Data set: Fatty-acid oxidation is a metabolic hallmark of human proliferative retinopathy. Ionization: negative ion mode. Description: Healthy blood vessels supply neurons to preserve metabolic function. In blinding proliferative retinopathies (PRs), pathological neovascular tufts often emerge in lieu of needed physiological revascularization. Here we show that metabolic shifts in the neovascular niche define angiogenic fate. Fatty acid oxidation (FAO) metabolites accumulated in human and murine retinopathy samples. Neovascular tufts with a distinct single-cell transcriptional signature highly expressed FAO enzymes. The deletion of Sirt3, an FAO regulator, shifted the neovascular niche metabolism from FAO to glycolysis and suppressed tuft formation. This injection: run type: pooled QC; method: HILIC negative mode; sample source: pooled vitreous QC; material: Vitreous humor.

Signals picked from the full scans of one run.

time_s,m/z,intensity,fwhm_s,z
444,142.999,2.1e5,14,-
445,89.024,1.7e6,2,-
445,156.991,1.1e6,36,-
445,142.020,7.0e5,3,-
445,141.012,1.3e5,8,-
445,87.045,6.3e5,2,-
445,108.996,1.0e6,3,-
446,129.019,3.8e5,10,-
446,119.017,4.0e5,5,-
446,172.951,2.0e5,3,-
446,132.996,1.9e5,97,-
446,175.061,6.4e5,5,-
446,103.040,1.6e5,10,-
447,73.029,8.1e5,2,-
448,214.082,1.9e5,30,-
448,131.035,1.0e6,2,-
448,172.951,2.0e5,4,-
448,599.381,1.5e5,117,-
448,451.307,1.3e5,49,1
449,117.019,1.7e6,5,-
449,142.020,6.2e5,2,-
449,131.035,1.2e6,4,1
449,73.029,1.2e6,3,1
449,172.968,1.6e5,3,-
449,117.019,1.6e6,4,-
449,142.021,6.0e5,1,-
450,105.019,1.1e6,2,-
450,71.014,4.1e5,4,-
451,407.281,1.1e6,262,-
451,89.024,1.7e6,5,-
451,129.019,4.2e5,2,-
451,119.035,2.6e5,6,-
451,239.092,2.1e5,5,-
452,119.017,4.0e5,2,-
452,133.014,3.8e5,13,-
452,138.971,4.4e5,2,-
452,212.065,3.1e5,41,-
452,76.970,1.7e6,3,-
453,172.950,2.0e5,7,-
453,138.971,4.5e5,3,-
453,156.944,3.4e5,24,-
453,129.019,6.6e5,2,-
453,71.014,3.5e5,1,-
454,76.970,1.7e6,3,-
454,118.999,3.0e5,2,-
455,172.950,2.0e5,5,-
455,142.999,1.7e5,2,-
455,129.019,9.9e5,5,1
455,205.072,1.6e5,11,-
455,71.014,3.7e5,18,-
455,209.030,1.2e6,6,1
455,85.029,3.9e5,6,-
456,115.004,1.2e6,9,-
457,342.062,1.4e5,7,-
457,212.065,2.8e5,20,-
457,172.951,2.2e5,7,-
458,95.980,4.2e5,54,-
458,212.085,2.9e5,25,-
458,175.051,1.8e5,6,-
458,89.024,1.6e6,1,-
458,142.999,1.9e5,6,-
459,142.021,5.4e5,2,-
460,89.024,1.6e6,1,-
460,94.983,1.6e5,1,-
460,212.067,2.8e5,9,-
460,554.372,2.0e5,78,-
460,212.061,1.4e5,2,-
463,142.999,1.9e5,4,-
463,175.051,1.6e5,7,-
463,105.019,1.2e6,14,-
463,119.017,4.8e5,9,-
463,117.019,4.7e5,4,-
463,172.951,2.2e5,7,-
463,175.035,1.5e5,13,-
464,88.988,8.3e5,1,-
464,172.070,1.7e5,6,-
465,98.956,5.7e5,2,-
465,127.077,3.8e5,4,-
466,118.999,2.5e5,3,-
466,165.041,9.9e5,4,-
466,98.956,8.6e5,4,-
466,209.030,5.9e5,3,1
466,145.014,4.6e5,6,1
466,95.980,4.5e5,28,-
466,143.035,2.9e5,7,1
466,99.045,1.8e5,5,-
466,98.964,1.5e5,5,-
466,115.004,7.8e5,3,-
466,216.909,2.9e5,4,-
466,118.942,2.9e5,5,-
466,208.935,2.4e5,5,-
466,291.021,1.5e5,114,-
467,194.928,3.1e5,3,-
467,97.959,1.8e5,4,-
467,105.019,9.9e5,2,-
467,101.024,4.5e5,6,-
467,142.999,2.0e5,2,-
467,200.945,1.9e5,5,-
467,178.963,3.0e5,5,-
467,156.001,1.6e5,88,-
468,122.025,2.2e5,2,-
468,212.067,2.8e5,4,-
469,108.996,9.1e5,4,-
469,115.004,7.6e5,2,-
469,117.019,4.7e5,3,-
469,166.015,4.2e5,6,-
469,122.025,3.1e5,1,-
470,172.966,2.6e5,42,-
470,122.025,3.8e5,3,-
470,105.019,1.2e6,9,1
470,115.004,7.5e5,5,-
470,365.223,1.6e5,29,-
471,142.999,1.8e5,2,-
471,119.017,3.7e5,4,-
472,177.040,7.7e5,45,-
472,117.019,4.8e5,3,-
472,416.270,1.6e5,29,-
473,467.302,1.4e5,28,-
473,142.999,1.9e5,2,-
473,175.037,1.5e5,2,-
474,142.999,1.6e5,2,-
475,175.036,1.3e5,10,-
475,142.999,1.8e5,2,-
476,142.020,5.1e5,5,-
476,212.065,2.7e5,11,-
476,172.951,2.6e5,5,-
476,115.004,5.8e5,3,-
476,119.017,3.8e5,24,-
477,108.996,1.0e6,7,-
477,254.982,7.1e5,6,-
477,105.019,1.0e6,2,-
477,117.019,4.9e5,3,-
478,89.024,1.6e6,4,-
478,175.036,1.4e5,6,-
479,142.999,1.7e5,3,-
479,172.965,2.8e5,22,-
479,175.051,1.6e5,26,-
479,115.004,6.1e5,2,-
480,89.024,1.6e6,1,-
480,145.014,2.6e5,20,-
481,89.024,1.7e6,2,-
481,105.019,1.1e6,14,-
481,115.004,6.3e5,2,-
481,117.019,5.3e5,5,-
481,142.999,1.5e5,3,-
482,172.951,2.5e5,6,-
482,172.950,2.7e5,7,-
483,142.020,5.4e5,13,-
483,142.999,1.6e5,2,-
483,115.004,5.8e5,2,-
484,133.014,1.5e5,29,-
485,89.024,1.5e6,2,-
485,142.999,1.7e5,2,-
486,121.030,5.1e5,2,-
486,216.981,1.5e5,6,-
487,89.024,1.6e6,3,-
488,115.004,5.0e5,2,-
489,212.065,2.8e5,13,-
489,89.024,1.6e6,2,-
490,172.950,2.7e5,7,-
490,89.024,1.6e6,1,-
490,115.004,5.0e5,4,-
490,254.020,1.6e5,56,-
491,172.968,1.3e5,11,-
491,108.996,8.8e5,20,-
491,116.929,3.4e5,7,-
492,89.024,1.6e6,1,-
492,117.019,4.3e5,2,1
492,351.094,1.3e5,28,-
492,142.020,4.4e5,5,-
492,175.050,1.5e5,9,-
494,105.019,1.0e6,6,-
494,433.105,1.3e5,11,-
494,172.951,2.9e5,12,-
495,175.035,1.4e5,6,-
495,155.947,6.6e5,86,-
495,115.004,4.6e5,3,1
495,116.929,3.5e5,3,-
495,135.045,2.2e5,8,-
496,179.035,5.7e5,8,-
498,89.024,1.4e6,1,-
498,305.069,1.2e6,6,2
498,105.019,9.9e5,6,-
498,254.982,4.1e5,6,1
498,612.151,1.5e5,7,-
498,117.019,3.9e5,7,-
499,175.051,1.4e5,18,-
499,611.148,5.9e5,6,-
499,212.086,3.0e5,55,-
499,112.937,5.0e5,5,-
499,142.020,4.1e5,9,-
500,115.004,4.5e5,4,-
501,172.951,2.7e5,8,-
501,119.017,3.7e5,6,-
503,471.159,1.6e6,7,1
503,172.951,3.0e5,5,-
503,71.014,1.7e5,12,-
503,89.024,1.6e6,4,-
504,165.019,6.8e5,5,-
504,115.004,4.2e5,2,-
505,117.019,3.9e5,4,-
506,108.996,7.6e5,1,-
506,142.999,1.4e5,5,-
507,115.004,4.6e5,5,-
507,142.020,4.4e5,21,-
507,117.019,4.3e5,6,-
509,108.996,8.3e5,4,-
510,175.954,1.6e5,60,-
510,253.021,1.5e6,268,1
510,96.970,1.0e6,1,-
510,175.051,1.5e5,19,-
510,177.040,7.5e5,16,1
510,165.019,6.3e5,22,-
510,108.996,8.0e5,1,-
511,172.950,2.9e5,10,-
511,108.996,7.1e5,2,-
511,89.024,1.5e6,7,-
512,78.959,6.6e5,2,-
512,172.952,3.4e5,1,-
512,172.966,3.1e5,30,-
512,212.066,2.9e5,40,-
512,105.019,1.0e6,11,-
512,142.999,1.7e5,9,-
512,172.947,1.3e5,5,-
513,178.973,1.5e5,7,-
514,116.929,6.8e5,19,-
514,115.004,4.3e5,8,-
514,105.019,1.0e6,6,-
514,133.014,1.6e5,6,-
515,214.079,1.4e5,57,-
515,212.086,2.7e5,52,-
516,119.017,4.7e5,35,-
516,172.950,3.4e5,9,-
516,212.065,3.0e5,35,-
516,71.014,1.6e5,18,-
517,117.019,4.2e5,4,-
517,172.952,2.9e5,4,-
517,96.970,1.1e6,2,-
517,108.996,7.9e5,1,-
518,108.996,7.4e5,2,-
518,142.999,1.3e5,1,-
519,173.961,1.4e5,9,-
520,78.959,2.0e5,3,-
520,115.004,3.8e5,3,1
520,181.014,1.3e5,6,-
520,105.019,9.8e5,2,-
520,117.019,3.3e5,4,-
520,175.036,1.3e5,9,-
521,255.017,1.3e5,44,-
521,133.014,1.6e5,25,-
522,172.951,3.2e5,4,-
522,89.024,1.5e6,2,-
522,105.019,9.8e5,5,-
523,115.004,3.9e5,1,-
523,175.051,1.4e5,7,-
524,89.024,1.4e6,1,-
524,108.996,7.2e5,1,-
524,95.980,5.2e5,36,-
525,175.051,1.4e5,8,-
525,142.999,1.5e5,29,-
525,108.996,7.6e5,6,-
525,117.019,3.6e5,4,-
526,115.004,4.2e5,18,-
526,172.951,3.0e5,6,-
526,212.089,1.3e5,17,-
527,105.019,9.9e5,3,-
527,175.036,1.4e5,8,-
530,105.019,9.3e5,13,-
530,172.951,2.9e5,6,-
530,142.020,3.3e5,3,-
530,129.019,1.5e5,39,-
531,177.040,6.8e5,17,-
531,172.951,3.4e5,6,-
531,313.042,2.2e5,96,-
531,108.996,6.8e5,1,-
532,108.996,7.3e5,2,-
532,175.036,1.4e5,6,-
533,71.014,1.4e5,2,-
534,116.929,1.7e6,8,-
534,108.996,7.7e5,3,-
535,172.951,3.4e5,6,-
535,176.043,9.3e5,31,-
535,192.911,1.6e5,9,-
535,273.883,1.3e5,11,-
536,142.020,3.2e5,12,-
536,214.082,1.8e5,105,-
536,89.024,1.3e6,2,-
536,272.883,5.4e5,14,-
536,95.980,5.1e5,17,-
536,195.906,4.9e5,12,1
536,196.903,1.4e5,10,-
536,117.019,3.2e5,4,-
537,117.929,3.0e5,11,-
537,158.939,1.4e5,8,-
537,172.950,3.5e5,6,-
537,418.105,3.0e5,24,-
539,89.024,1.2e6,2,-
539,108.996,7.7e5,4,-
540,89.024,1.5e6,7,-
541,172.951,3.5e5,11,-
541,117.019,3.5e5,6,-
542,105.019,8.7e5,2,-
542,175.035,1.4e5,22,-
542,177.040,6.3e5,25,-
543,345.014,1.5e5,79,-
543,108.996,7.5e5,7,-
543,115.004,3.5e5,7,-
543,156.001,1.7e5,29,-
543,117.019,3.2e5,5,-
545,105.019,8.2e5,2,-
545,172.951,3.0e5,8,-
545,133.014,1.7e5,22,-
545,155.947,8.1e5,60,-
545,352.038,1.4e5,56,-
546,105.019,8.4e5,1,-
547,233.978,2.1e5,65,-
547,105.019,8.8e5,4,-
547,142.020,3.1e5,2,-
547,156.001,1.8e5,19,-
547,71.014,1.5e5,16,-
547,77.970,1.7e5,115,-
549,116.929,9.9e5,3,-
550,71.014,1.3e5,14,-
550,142.020,3.2e5,6,-
550,119.017,3.5e5,19,1
551,108.996,6.8e5,5,-
551,89.024,1.4e6,6,-
551,105.019,8.5e5,4,-
551,172.952,4.0e5,3,-
551,212.067,2.9e5,9,-
552,172.950,3.5e5,7,-
552,212.065,2.8e5,12,-
552,175.962,1.3e5,4,-
553,89.024,1.4e6,1,-
553,116.929,9.1e5,12,-
553,108.996,6.3e5,3,-
555,142.020,2.7e5,2,-
555,105.019,8.1e5,2,-
555,234.976,1.7e5,59,-
555,313.931,2.1e5,39,-
556,89.024,1.4e6,8,-
556,105.019,7.7e5,1,-
556,175.051,1.3e5,10,-
557,108.996,6.3e5,1,-
557,95.980,5.4e5,14,-
557,172.951,3.3e5,4,-
558,371.869,1.5e5,19,-
558,311.902,3.1e5,45,-
558,142.020,2.9e5,3,-
559,172.968,1.7e5,35,-
559,173.961,1.4e5,14,-
559,105.019,8.2e5,5,-
560,293.945,2.0e5,51,-
561,401.078,1.2e6,11,1
561,234.922,8.9e5,68,-
561,293.891,3.8e5,43,-
561,136.991,3.5e5,166,-
561,117.019,2.9e5,3,-
561,312.987,1.6e5,60,-
561,155.947,8.7e5,8,-
561,330.998,3.9e5,68,-
561,312.899,2.3e5,36,-
561,156.944,5.6e5,108,-
562,214.969,1.8e5,65,-
562,310.902,1.5e6,51,-
562,105.019,7.8e5,3,-
562,370.869,6.1e5,23,-
562,129.019,3.5e5,1,-
562,96.977,3.2e5,117,-
562,212.067,2.0e5,4,-
562,294.943,1.6e5,36,-
563,233.924,1.4e6,63,1
563,292.946,1.3e6,63,-
563,108.996,6.7e5,8,-
563,172.966,3.9e5,36,-
563,175.954,2.0e5,53,-
563,132.996,1.6e5,24,-
563,310.036,1.4e5,14,-
563,89.024,1.4e6,2,-
563,294.888,2.7e5,31,-
563,212.065,2.7e5,9,-
564,85.029,1.1e6,1,-
565,205.035,9.4e5,4,1
565,85.029,1.7e6,1,-
566,191.007,1.1e6,4,-
566,174.993,2.7e5,12,-
566,191.004,7.6e5,4,-
566,192.014,2.7e5,2,-
567,113.013,4.4e5,13,-
567,111.013,4.1e5,4,-
567,236.992,2.0e5,7,-
568,111.005,4.8e5,4,-
568,214.082,2.1e5,2,-
568,250.986,2.9e5,6,-
568,468.286,2.0e5,1,-
569,177.040,1.5e5,1,-
569,130.023,5.2e5,10,-
569,86.033,2.6e5,2,-
569,372.971,2.4e5,3,-
570,168.999,4.5e5,8,-
